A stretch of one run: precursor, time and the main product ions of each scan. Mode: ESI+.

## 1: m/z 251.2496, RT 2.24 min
132.101 85
189.091 38
191.143 36
194.084 75
211.090 19
221.037 36
222.026 77
227.998 100
233.095 70
245.043 30

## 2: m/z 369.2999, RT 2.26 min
124.991 70
137.057 72
138.063 80
154.073 87
168.083 93
209.086 75
220.153 97
225.057 83
243.067 72
287.013 68
297.167 87
315.120 83
331.121 100
367.299 65

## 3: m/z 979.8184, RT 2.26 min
172.045 14
185.939 12
263.827 13
269.023 13
317.118 14
326.988 12
376.065 11
431.241 16
435.109 12
471.113 13
501.160 100
502.156 19
585.103 14
936.727 13

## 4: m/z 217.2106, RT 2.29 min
94.116 73
109.103 60
133.098 63
139.075 63
140.048 58
141.050 78
156.959 66
164.057 100
167.063 64
199.103 72
199.137 66
215.084 57
215.174 58
215.210 87

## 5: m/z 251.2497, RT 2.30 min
77.008 51
142.919 65
145.096 57
153.087 69
153.175 51
157.078 52
186.042 77
192.058 70
207.209 57
210.080 55
213.110 57
233.062 61
238.076 52
249.106 100

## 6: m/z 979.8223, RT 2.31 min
267.823 24
331.012 18
337.060 17
369.124 18
409.035 21
497.063 17
501.059 26
501.157 100
501.883 20
502.161 78
632.881 18
699.097 28
726.691 20
806.639 18

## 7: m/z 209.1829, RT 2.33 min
144.957 64
166.965 79
175.060 66
175.091 70
178.060 38
179.031 47
184.017 100
193.093 64
193.951 38

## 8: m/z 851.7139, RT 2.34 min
105.067 35
112.011 40
200.132 32
269.128 30
317.097 43
374.157 29
467.182 31
482.125 36
501.158 100
502.158 58
553.126 38
568.132 33
778.703 36
848.022 31

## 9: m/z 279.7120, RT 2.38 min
127.040 51
169.080 47
180.074 51
188.124 50
218.147 46
220.074 48
221.075 45
223.056 52
236.103 50
259.057 52
261.045 55
263.090 100
271.129 50
277.086 72

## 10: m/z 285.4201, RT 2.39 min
112.082 36
141.891 55
155.105 59
157.098 40
176.786 41
181.055 53
187.058 45
237.018 37
238.212 39
248.137 35
256.146 38
267.059 45
283.099 39
283.149 100

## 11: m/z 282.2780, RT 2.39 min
84.003 48
134.096 67
221.028 51
221.080 48
233.114 55
236.079 47
243.228 58
247.235 100
253.079 52
259.989 55
260.069 54
263.036 54
263.233 46
265.143 53

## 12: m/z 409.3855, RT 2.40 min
110.973 76
197.076 71
249.119 75
251.058 71
252.121 85
263.020 68
263.094 78
263.155 76
268.059 68
289.087 100
298.043 75
333.043 76
369.056 95
393.164 66

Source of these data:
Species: Homo sapiens
Instrument: maXis
Run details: clinical group: healthy; method: electrospray ionization (positive), C18 reverse phase, maXis Impact; extract: ethanol-water (1:1); material: skin swab
Study: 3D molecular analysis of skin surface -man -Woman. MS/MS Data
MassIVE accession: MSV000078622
